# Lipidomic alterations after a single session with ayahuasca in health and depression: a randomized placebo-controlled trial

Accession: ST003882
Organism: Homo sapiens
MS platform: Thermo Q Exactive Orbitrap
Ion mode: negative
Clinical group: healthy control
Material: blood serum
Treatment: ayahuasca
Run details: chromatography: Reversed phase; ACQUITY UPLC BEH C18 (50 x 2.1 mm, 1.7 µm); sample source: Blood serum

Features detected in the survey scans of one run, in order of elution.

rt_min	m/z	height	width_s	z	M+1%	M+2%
10.15	646.3299	1.4e5	5	-	-	-
10.15	112.9824	1.4e5	9	-	-	-
10.16	447.3341	4.8e5	14	1	32	-
10.16	561.3261	3.1e5	12	-	-	-
10.16	473.2818	2.1e5	10	-	-	-
10.16	327.2542	1.7e5	27	-	-	-
10.16	361.2235	1.5e5	6	-	-	-
10.16	619.5669	1.4e5	7	-	-	-
10.17	431.0303	2.0e5	28	-	-	-
10.18	211.1340	2.4e5	12	-	-	-
10.18	378.0589	2.2e5	22	-	-	-
10.18	168.0197	2.0e5	22	-	-	-
10.18	285.2710	1.4e5	29	-	-	-
10.20	226.1450	1.8e5	9	-	-	-
10.20	521.2788	1.8e5	12	-	-	-
10.21	213.0258	4.3e5	54	-	-	-
10.21	661.5265	2.0e5	12	-	-	-
10.21	572.8234	1.7e5	5	-	-	-
10.21	257.0520	1.6e5	5	-	-	-
10.21	686.5696	1.5e5	7	-	-	-
10.22	271.2282	1.7e5	33	-	-	-
10.22	363.0426	1.6e5	15	-	-	-
10.22	215.0102	1.5e5	3	-	-	-
10.22	465.5754	1.3e5	22	-	-	-
10.23	345.1556	1.9e5	11	-	-	-
10.23	617.2690	1.6e5	5	-	-	-
10.23	209.9343	1.6e5	5	-	-	-
10.24	621.5825	2.2e5	21	-	-	-
10.24	209.9689	2.1e5	7	-	-	-
10.24	403.1971	1.8e5	34	-	-	-
10.24	354.0137	1.8e5	9	-	-	-
10.26	276.9316	1.8e5	6	-	-	-
10.27	172.1425	2.6e5	18	-	-	-
10.27	239.1288	1.9e5	4	-	-	-
10.27	360.0169	1.9e5	6	-	-	-
10.28	287.9119	2.1e5	8	-	-	-
10.28	492.9628	1.6e5	6	-	-	-
10.28	300.2628	1.6e5	8	-	-	-
10.28	224.0233	1.5e5	8	-	-	-
10.29	183.0330	2.3e5	10	-	-	-
10.30	389.0768	3.7e5	17	-	-	-
10.30	228.2050	2.5e5	41	-	-	-
10.30	199.0977	2.4e5	20	-	-	-
10.30	402.9975	1.8e5	6	-	-	-
10.30	576.9031	1.7e5	4	-	-	-
10.30	346.8788	1.7e5	17	-	-	-
10.32	300.0810	2.7e5	21	-	-	-
10.32	245.1030	2.2e5	14	-	-	-
10.32	416.9756	2.1e5	14	-	-	-
10.32	665.6099	1.7e5	10	-	-	-
10.33	644.3574	2.4e5	17	-	-	-
10.33	269.0133	2.2e5	17	-	-	-
10.33	357.1921	2.1e5	32	-	-	-
10.33	178.1238	2.1e5	25	-	-	-
10.33	169.9288	2.0e5	12	-	-	-
10.33	621.0021	1.8e5	6	-	-	-
10.33	544.2315	1.7e5	4	-	-	-
10.34	437.0256	3.2e5	31	-	-	-
10.34	423.3847	2.9e5	9	-	-	-
10.34	313.9312	2.9e5	23	-	-	-
10.34	253.2175	2.3e5	26	-	-	-
10.34	259.1553	2.3e5	17	-	-	-
10.34	173.0455	2.0e5	8	-	-	-
10.34	393.2682	2.0e5	8	-	-	-
10.34	465.4313	2.0e5	27	-	-	-
10.34	592.9212	1.9e5	10	-	-	-
10.34	430.8360	1.9e5	11	-	-	-
10.35	359.2078	1.8e5	7	-	-	-
10.35	112.9824	1.5e5	4	-	-	-
10.36	202.9970	1.9e5	14	-	-	-
10.36	534.8210	1.9e5	4	-	-	-
10.36	301.0778	1.9e5	15	-	-	-
10.38	616.2714	3.2e5	35	-	-	-
10.38	437.2766	2.1e5	22	-	-	-
10.38	234.1581	2.1e5	43	-	-	-
10.38	397.9313	1.7e5	11	-	-	-
10.39	141.0113	4.3e5	18	-	-	-
10.39	973.7854	2.7e5	7	-	-	-
10.39	141.0124	2.7e5	6	-	-	-
10.39	338.9136	2.7e5	34	-	-	-
10.39	468.8370	2.7e5	11	-	-	-
10.39	464.0160	2.6e5	4	-	-	-
10.39	478.9855	2.4e5	17	-	-	-
10.39	141.0243	2.0e5	4	-	-	-
10.40	661.5261	2.7e5	41	-	-	-
10.40	431.2286	2.4e5	4	-	-	-
10.40	217.1081	2.3e5	9	-	-	-
10.40	299.1499	2.2e5	9	-	-	-
10.41	472.9170	3.9e5	26	-	-	-
10.41	408.8701	3.8e5	42	-	-	-
10.41	442.9800	3.1e5	51	-	-	-
10.41	661.6140	3.1e5	5	-	-	-
10.41	435.8615	2.8e5	8	-	-	-
10.41	373.0104	2.7e5	21	-	-	-
10.41	217.0170	2.2e5	3	-	-	-
10.42	517.3005	5.0e5	25	-	-	-
10.42	392.9054	5.0e5	38	-	-	-
10.42	968.8236	4.3e5	6	-	-	-
10.42	314.9807	3.6e5	41	-	-	-
10.42	199.0456	3.4e5	14	-	-	-
10.42	526.3317	3.2e5	31	-	-	-
10.42	332.8841	3.1e5	12	-	-	-
10.42	359.1714	2.7e5	29	-	-	-
10.42	617.2675	2.6e5	9	-	-	-
10.42	619.3502	2.5e5	10	-	-	-
10.42	469.3114	2.4e5	26	-	-	-
10.42	684.5977	2.4e5	25	-	-	-
10.42	828.2821	2.0e5	11	-	-	-
10.42	124.8471	1.9e5	11	-	-	-
10.43	765.3415	5.2e5	21	1	51	-
10.43	643.3556	4.7e5	27	-	-	-
10.43	768.3158	4.3e5	16	-	-	-
10.43	376.8916	3.2e5	23	-	-	-
10.43	375.2938	3.1e5	28	-	-	-
10.43	141.0615	2.4e5	31	-	-	-
10.43	156.9985	2.3e5	19	-	-	-
10.43	512.8382	1.7e5	10	-	-	-
10.45	311.9018	4.9e5	41	-	-	-
10.45	312.8992	4.0e5	32	-	-	-
10.45	423.4211	3.9e5	21	-	-	-
10.45	693.3390	3.6e5	25	-	-	-
10.45	315.9275	3.4e5	33	-	-	-
10.45	491.2457	3.1e5	19	-	-	-
10.45	304.9645	3.1e5	13	-	-	-
10.45	510.9186	2.7e5	19	-	-	-
10.45	825.3078	2.7e5	7	-	-	-
10.45	695.6305	2.4e5	6	-	-	-
10.45	345.1556	2.1e5	8	-	-	-
10.45	441.0180	1.9e5	12	-	-	-
10.45	259.1554	1.8e5	7	-	-	-
10.46	592.5751	5.0e5	8	-	-	-
10.46	598.3515	4.3e5	17	-	-	-
10.46	603.2515	4.2e5	34	-	-	-
10.46	235.9536	3.6e5	27	-	-	-
10.46	819.3130	3.3e5	26	-	-	-
10.46	350.8503	3.1e5	38	-	-	-
10.46	353.9294	2.7e5	29	-	-	-
10.46	561.4523	2.7e5	4	-	-	-
10.46	298.1566	2.6e5	6	-	-	-
10.46	844.6077	2.4e5	8	-	-	-
10.46	537.2923	2.4e5	27	-	-	-
10.46	275.0265	2.3e5	6	-	-	-
10.46	334.9930	2.3e5	15	-	-	-
10.46	925.6306	2.3e5	6	-	-	-
10.46	369.3012	2.2e5	27	-	-	-
10.47	314.9158	4.6e5	9	-	-	-
10.47	375.8944	4.1e5	32	-	-	-
10.47	711.3045	4.1e5	22	-	-	-
10.47	537.3815	4.0e5	29	-	-	-
10.47	256.9460	4.0e5	30	-	-	-
10.47	563.2807	3.9e5	29	-	-	-
10.47	950.6106	2.7e5	11	-	-	-
10.47	287.0447	2.6e5	27	-	-	-
10.48	209.0044	4.3e5	29	-	-	-
10.48	663.6298	3.9e5	13	-	-	-
10.48	156.9442	3.8e5	32	-	-	-
10.48	200.9452	2.9e5	25	-	-	-
10.48	209.9342	2.3e5	18	-	-	-
10.48	445.2436	2.0e5	14	-	-	-
10.48	395.3898	1.9e5	6	-	-	-
10.48	464.0151	1.9e5	5	-	-	-
10.49	375.9959	5.3e5	58	-	-	-
10.49	216.9943	5.1e5	90	-	-	-
10.49	155.9470	4.8e5	34	-	-	-
10.49	733.5662	2.8e5	8	-	-	-
10.49	401.9996	2.4e5	17	-	-	-
10.49	487.2903	2.3e5	9	-	-	-
10.51	520.2422	5.4e5	28	-	-	-
10.51	550.8402	4.0e5	23	-	-	-
10.51	547.2616	3.3e5	15	-	-	-
10.51	592.9220	2.4e5	7	-	-	-
10.51	203.9828	2.1e5	6	-	-	-
10.51	242.1763	2.0e5	58	-	-	-
10.52	237.9929	4.8e5	34	-	-	-
10.52	661.3477	3.4e5	21	-	-	-
10.52	751.3059	2.6e5	12	-	-	-
10.52	870.6782	2.4e5	15	-	-	-
10.52	603.3247	2.4e5	6	-	-	-
10.52	216.9890	2.3e5	7	-	-	-
10.52	595.2788	2.3e5	6	-	-	-
10.53	318.0368	3.9e5	53	-	-	-
10.53	294.8885	3.6e5	24	-	-	-
10.53	572.8769	3.5e5	41	-	-	-
10.53	689.5579	3.4e5	35	-	-	-
10.53	264.1607	2.7e5	31	-	-	-
10.53	572.8231	2.5e5	11	-	-	-
10.53	415.2337	2.2e5	11	-	-	-
10.53	358.9620	1.9e5	6	-	-	-
10.53	382.9156	1.9e5	4	-	-	-
10.54	255.9490	3.8e5	32	-	-	-
10.54	203.9908	3.3e5	50	-	-	-
10.54	290.8836	2.7e5	32	-	-	-
10.54	418.9549	2.5e5	29	-	-	-
10.54	198.9757	1.7e5	9	-	-	-
10.54	378.0590	1.6e5	5	-	-	-
10.55	567.3783	4.8e5	21	-	-	-
10.55	725.2847	4.6e5	25	-	-	-
10.55	544.2870	4.6e5	38	-	-	-
10.55	531.2848	4.1e5	26	-	-	-
10.55	480.3256	3.5e5	38	-	-	-
10.55	621.2080	3.1e5	29	-	-	-
10.55	557.3001	2.8e5	21	-	-	-
10.55	329.1606	2.7e5	3	-	-	-
10.55	217.0880	2.6e5	76	-	-	-
10.55	257.1032	2.4e5	21	-	-	-
10.55	317.1973	2.4e5	6	-	-	-
10.55	223.0284	2.3e5	3	-	-	-
10.55	512.8558	2.3e5	12	-	-	-
10.55	473.2785	2.2e5	6	-	-	-
10.55	255.9607	2.0e5	6	-	-	-
10.55	375.1661	1.9e5	4	-	-	-
10.57	474.8539	5.3e5	28	-	-	-
10.57	621.4741	4.5e5	8	-	-	-
10.57	428.9154	4.1e5	38	-	-	-
10.57	336.9519	3.8e5	25	-	-	-
10.57	707.6561	2.8e5	5	-	-	-
10.57	334.9386	2.7e5	20	-	-	-
10.57	245.1029	2.4e5	6	-	-	-
10.57	224.9930	2.3e5	37	-	-	-
10.57	839.3258	2.2e5	6	-	-	-
10.57	209.9689	2.0e5	4	-	-	-
10.57	319.0340	1.8e5	6	-	-	-
10.57	621.2615	1.8e5	7	-	-	-
10.58	643.5551	3.9e5	21	-	-	-
10.58	445.2575	3.2e5	17	-	-	-
10.58	717.3383	3.2e5	19	-	-	-
10.58	478.9854	2.8e5	7	-	-	-
10.58	396.8767	2.7e5	14	-	-	-
10.58	254.9068	2.4e5	8	-	-	-
10.58	431.2289	2.4e5	6	-	-	-
10.58	500.9169	2.3e5	6	-	-	-
10.58	371.1713	2.2e5	5	-	-	-
10.58	534.8214	1.8e5	5	-	-	-
10.59	535.3860	4.4e5	24	-	-	-
10.59	743.3352	3.2e5	15	-	-	-
10.59	416.9419	2.8e5	36	-	-	-
10.59	366.2704	2.7e5	15	-	-	-
10.59	561.4527	2.6e5	6	-	-	-
10.59	229.1080	2.4e5	5	-	-	-
10.59	469.3115	2.3e5	11	-	-	-
10.59	275.9714	2.2e5	10	-	-	-
10.59	156.9985	2.2e5	3	-	-	-
10.59	413.2209	2.2e5	10	-	-	-
10.59	360.0170	2.0e5	12	-	-	-
10.60	476.9846	5.2e5	46	-	-	-
10.60	141.0215	4.1e5	60	-	-	-
10.61	869.6758	5.2e5	25	-	-	-
10.61	390.9141	5.1e5	34	-	-	-
10.61	291.0078	3.9e5	51	-	-	-
10.61	412.9506	3.9e5	56	-	-	-
10.61	328.8848	3.8e5	34	-	-	-
10.61	378.9854	3.0e5	6	-	-	-
10.61	334.9931	2.8e5	7	-	-	-
10.61	855.5933	2.7e5	5	-	-	-
10.62	293.8913	4.9e5	34	-	-	-
10.62	196.9944	4.2e5	32	-	-	-
10.62	510.9188	3.2e5	19	-	-	-
10.62	670.5743	3.2e5	39	-	-	-
10.62	216.0044	2.9e5	10	-	-	-
10.62	301.1660	2.6e5	6	-	-	-
10.62	461.2403	1.8e5	5	-	-	-
10.64	494.8993	4.5e5	28	-	-	-
10.64	545.4580	4.0e5	6	-	-	-
10.64	483.0018	3.3e5	4	-	-	-
10.64	301.0109	2.7e5	23	-	-	-
10.64	592.9217	2.6e5	4	-	-	-
10.64	689.3104	2.5e5	23	-	-	-
10.65	360.9769	5.0e5	29	-	-	-
10.65	396.9831	4.1e5	44	-	-	-
10.65	487.2903	2.9e5	8	-	-	-
10.65	612.3673	2.8e5	15	-	-	-
10.65	126.9873	2.8e5	4	-	-	-
10.65	675.5207	2.7e5	4	-	-	-
10.65	217.1082	2.5e5	6	-	-	-
10.66	749.3310	5.4e5	21	-	-	-
10.66	581.4346	4.9e5	5	-	-	-
10.66	448.9971	4.3e5	14	-	-	-
10.66	478.9341	3.9e5	51	-	-	-
10.66	452.4559	2.8e5	6	-	-	-
10.66	211.1341	2.7e5	7	-	-	-
10.66	445.2581	2.6e5	9	-	-	-
10.66	709.3453	2.5e5	5	-	-	-
10.66	361.1871	2.2e5	6	-	-	-
10.66	371.2080	1.9e5	4	-	-	-
10.67	516.9355	4.1e5	50	-	-	-
10.67	418.9677	3.9e5	52	-	-	-
10.67	355.0108	3.7e5	81	-	-	-
10.67	507.4784	2.9e5	33	-	-	-
10.67	726.2857	2.6e5	16	-	-	-
10.68	688.3111	4.5e5	35	-	-	-
10.68	769.3672	4.1e5	12	-	-	-
10.68	556.8569	3.2e5	35	-	-	-
10.68	202.9971	2.5e5	15	-	-	-
10.68	713.3019	2.4e5	6	-	-	-
10.68	140.9723	2.4e5	72	-	-	-
10.69	551.3631	4.7e5	29	-	-	-
10.69	465.4315	3.4e5	16	-	-	-
10.69	743.2960	3.3e5	4	-	-	-
10.69	491.2466	3.0e5	23	-	-	-
10.69	484.3130	3.0e5	9	-	-	-
10.69	561.3269	2.6e5	11	-	-	-
10.69	216.9180	2.6e5	50	-	-	-
10.71	352.9485	5.3e5	37	-	-	-
10.71	634.6227	4.4e5	12	-	-	-
10.71	750.3045	3.8e5	23	1	56	-
10.71	301.0779	3.2e5	28	-	-	-
10.71	447.3336	2.4e5	5	-	-	-
10.71	345.2286	2.4e5	9	-	-	-
10.72	276.9432	4.6e5	44	-	-	-
10.72	216.9890	2.6e5	53	-	-	-
10.73	302.9992	3.7e5	56	-	-	-
10.73	306.0267	3.1e5	52	-	-	-
10.73	239.1287	3.0e5	9	-	-	-
10.73	371.2079	2.8e5	13	-	-	-
10.73	500.9166	2.6e5	16	-	-	-
10.73	510.3546	2.5e5	3	-	-	-
10.73	598.9381	2.4e5	18	-	-	-
10.73	280.9794	2.1e5	11	-	-	-
10.74	651.5211	4.5e5	6	-	-	-
10.74	875.3016	4.1e5	23	-	-	-
10.74	323.2208	2.7e5	16	-	-	-
10.74	287.0448	2.7e5	62	-	-	-
10.74	592.9218	2.6e5	13	-	-	-
10.74	183.0331	2.5e5	13	-	-	-
10.74	327.2543	2.4e5	4	-	-	-
10.75	568.3532	4.5e5	21	-	-	-
10.75	178.9783	2.3e5	5	-	-	-
10.75	101.0608	2.1e5	5	-	-	-
10.77	459.3276	3.1e5	31	-	-	-
10.77	397.9313	2.5e5	13	-	-	-
10.77	330.9472	2.1e5	9	-	-	-
10.78	284.0305	3.9e5	70	-	-	-
10.78	839.3259	3.1e5	12	-	-	-
10.78	350.9479	3.1e5	33	-	-	-
10.78	156.9985	2.5e5	7	-	-	-
10.78	209.9342	2.4e5	7	-	-	-
10.78	378.9853	2.1e5	19	-	-	-
10.78	146.0248	2.1e5	6	-	-	-
10.78	475.2546	2.0e5	5	-	-	-
10.78	209.0673	2.0e5	5	-	-	-
10.79	141.0227	5.4e5	98	-	-	-
10.79	873.3036	4.6e5	23	1	69	-
10.79	705.6767	3.5e5	12	-	-	-
10.79	372.8866	3.2e5	14	-	-	-
10.79	285.0264	3.1e5	61	-	-	-
10.79	549.5255	3.1e5	40	-	-	-
10.79	379.1558	3.0e5	6	-	-	-
10.79	336.9521	2.8e5	13	-	-	-
10.79	369.3015	2.6e5	6	-	-	-
10.79	749.7029	2.6e5	6	-	-	-
10.79	216.0045	2.4e5	7	-	-	-
10.79	144.1110	2.3e5	7	-	-	-
10.79	447.2714	2.3e5	7	-	-	-
10.80	229.0381	5.3e5	61	-	-	-
10.80	394.9802	4.5e5	36	-	-	-
10.80	257.0521	3.1e5	31	-	-	-
10.80	300.0810	3.0e5	29	-	-	-
10.80	496.8906	2.9e5	33	-	-	-
10.80	347.1713	2.2e5	12	-	-	-
10.81	416.9759	3.0e5	36	-	-	-
10.81	165.0408	2.9e5	23	-	-	-
10.81	898.3478	2.5e5	8	-	-	-
10.81	343.1763	2.4e5	20	-	-	-
10.81	476.9085	2.0e5	8	-	-	-
10.82	356.9750	4.4e5	37	-	-	-
10.82	509.3577	4.3e5	11	-	-	-
10.82	238.9897	4.1e5	48	-	-	-
10.82	334.9386	2.6e5	11	-	-	-
10.82	254.9067	2.5e5	6	-	-	-
10.82	275.9717	2.5e5	9	-	-	-
10.82	198.9756	2.4e5	9	-	-	-
10.82	327.1451	2.4e5	8	-	-	-
10.82	217.0171	2.1e5	13	-	-	-
10.82	275.1501	2.1e5	4	-	-	-
10.82	285.1348	1.9e5	8	-	-	-
10.84	838.3284	5.2e5	21	-	-	-
10.84	574.9656	4.0e5	56	-	-	-
10.84	224.0234	3.3e5	40	-	-	-
10.84	141.0124	2.9e5	5	-	-	-
10.84	456.9349	2.5e5	13	-	-	-
10.85	141.0113	4.1e5	41	-	-	-
10.85	738.5085	3.7e5	6	1	56	-
10.85	141.0617	2.4e5	61	-	-	-
10.85	187.0978	2.0e5	6	-	-	-
10.86	401.9997	2.3e5	6	-	-	-
10.87	653.5373	4.8e5	4	1	51	-
10.87	227.1655	2.5e5	9	-	-	-
10.87	135.0452	2.4e5	9	-	-	-
10.87	172.1425	2.0e5	4	-	-	-
10.87	550.8406	1.9e5	5	-	-	-
10.88	351.2210	4.3e5	50	-	-	-
10.88	464.0161	3.3e5	26	-	-	-
10.88	433.2446	2.5e5	7	-	-	-
10.88	745.7083	2.4e5	6	-	-	-
10.88	440.9496	2.2e5	11	-	-	-
10.88	150.0020	1.9e5	6	-	-	-
10.89	457.9993	2.9e5	26	-	-	-
10.89	389.2185	2.5e5	21	-	-	-
10.89	101.0608	2.4e5	12	-	-	-
10.89	437.0258	2.4e5	11	-	-	-
